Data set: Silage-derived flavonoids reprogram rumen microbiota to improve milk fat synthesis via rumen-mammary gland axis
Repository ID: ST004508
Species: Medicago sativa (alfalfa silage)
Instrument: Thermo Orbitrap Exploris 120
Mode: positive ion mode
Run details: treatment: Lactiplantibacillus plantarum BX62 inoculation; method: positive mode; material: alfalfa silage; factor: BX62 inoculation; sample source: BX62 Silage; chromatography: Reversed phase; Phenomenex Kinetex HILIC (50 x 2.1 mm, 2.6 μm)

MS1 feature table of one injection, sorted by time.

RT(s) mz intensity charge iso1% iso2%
185 415.1749 3.4e6 1 24 -
185 655.2365 2.5e6 1 35 -
185 107.0854 2.5e6 - - -
185 163.1116 2.3e6 - - -
185 227.1265 2.3e6 - - -
185 397.1644 9.7e6 1 23 -
185 137.0959 1.5e6 - - -
186 579.2206 5.7e6 1 31 9
186 375.1435 5.2e6 1 20 -
186 397.1256 4.2e6 1 27 -
186 355.2227 3.6e6 1 19 -
186 574.2651 2.7e6 1 38 -
186 411.1626 2.2e6 - - -
186 406.2074 2.0e6 - - -
186 335.1461 1.3e6 - - -
186 389.1808 1.3e6 - - -
186 688.2418 2.4e6 1 38 -
186 419.2903 2.3e6 1 27 -
186 577.2051 2.3e6 1 36 -
186 665.2814 2.2e6 1 38 -
186 572.2493 1.8e6 1 32 -
186 225.1484 6.5e6 1 15 -
186 323.1277 4.4e6 1 22 -
186 371.1489 4.2e6 - - -
186 537.2132 3.6e6 1 37 -
186 151.0752 1.6e6 - - -
186 365.1820 1.4e6 - - -
186 278.1607 1.4e6 - - -
186 177.0908 1.3e6 - - -
187 427.1365 5.6e6 1 23 -
187 211.1691 4.4e6 1 17 -
187 405.1544 3.5e6 1 27 -
187 366.2139 3.2e6 - - -
187 336.2031 3.1e6 - - -
187 241.1046 2.4e6 - - -
187 379.1500 2.1e6 - - -
187 583.2180 2.0e6 1 36 -
187 336.1809 1.7e6 - - -
187 359.1490 1.3e6 - - -
187 283.1152 1.9e6 - - -
187 285.2059 1.6e6 - - -
187 510.2187 1.3e6 - - -
187 399.1419 1.3e6 - - -
187 357.2384 1.2e6 - - -
188 464.2314 8.6e6 1 20 -
188 267.1202 6.7e6 1 15 -
188 412.2675 2.7e6 1 24 -
188 345.1695 2.4e6 1 29 -
188 343.2096 2.4e6 - - -
188 390.2851 2.3e6 - - -
188 303.2165 1.7e6 - - -
188 385.1627 1.6e6 - - -
188 195.1015 1.6e6 - - -
188 290.1961 1.4e6 - - -
188 82.5369 1.4e6 - - -
188 331.1179 1.3e6 - - -
188 283.0943 1.3e6 - - -
188 346.1872 7.2e6 1 17 -
188 464.2067 4.8e6 1 21 -
188 860.1963 2.1e6 - - -
188 363.2379 1.7e6 - - -
188 189.0909 1.4e6 - - -
188 805.3047 1.3e6 1 51 -
188 219.1378 5.8e6 1 16 -
188 237.1484 4.5e6 1 15 -
188 457.3276 1.4e6 - - -
188 389.1230 1.3e6 - - -
188 263.1262 1.3e6 - - -
189 319.1288 4.4e6 1 20 -
189 294.1371 2.5e6 - - -
189 401.1938 2.4e6 1 21 -
189 366.2024 2.2e6 - - -
189 103.0864 1.4e6 - - -
189 515.2125 9.5e6 1 25 5
189 311.1276 8.7e6 1 21 -
189 537.1936 8.5e6 1 25 -
189 859.1929 5.1e6 - - -
189 401.1595 3.7e6 1 23 -
189 610.3628 1.9e6 - - -
189 345.2270 1.8e6 - - -
189 479.1186 1.5e6 - - -
189 553.1686 1.4e6 - - -
189 316.1186 1.2e6 - - -
190 213.1484 5.0e6 1 16 -
190 177.1272 4.3e6 1 16 -
190 301.0706 4.0e6 1 20 -
190 314.1384 2.6e6 1 23 -
190 270.1131 2.4e6 - - -
190 419.1705 2.2e6 1 28 -
190 269.1148 2.2e6 - - -
190 146.0599 1.9e6 - - -
190 324.2530 1.7e6 - - -
190 669.2027 1.5e6 1 40 -
190 975.2034 1.4e6 1 48 -
190 466.2913 1.3e6 - - -
190 383.1468 4.2e6 1 24 -
190 424.2189 3.3e6 1 24 -
190 73.5318 2.3e6 - - -
190 397.1766 2.1e6 - - -
190 377.2899 1.5e6 - - -
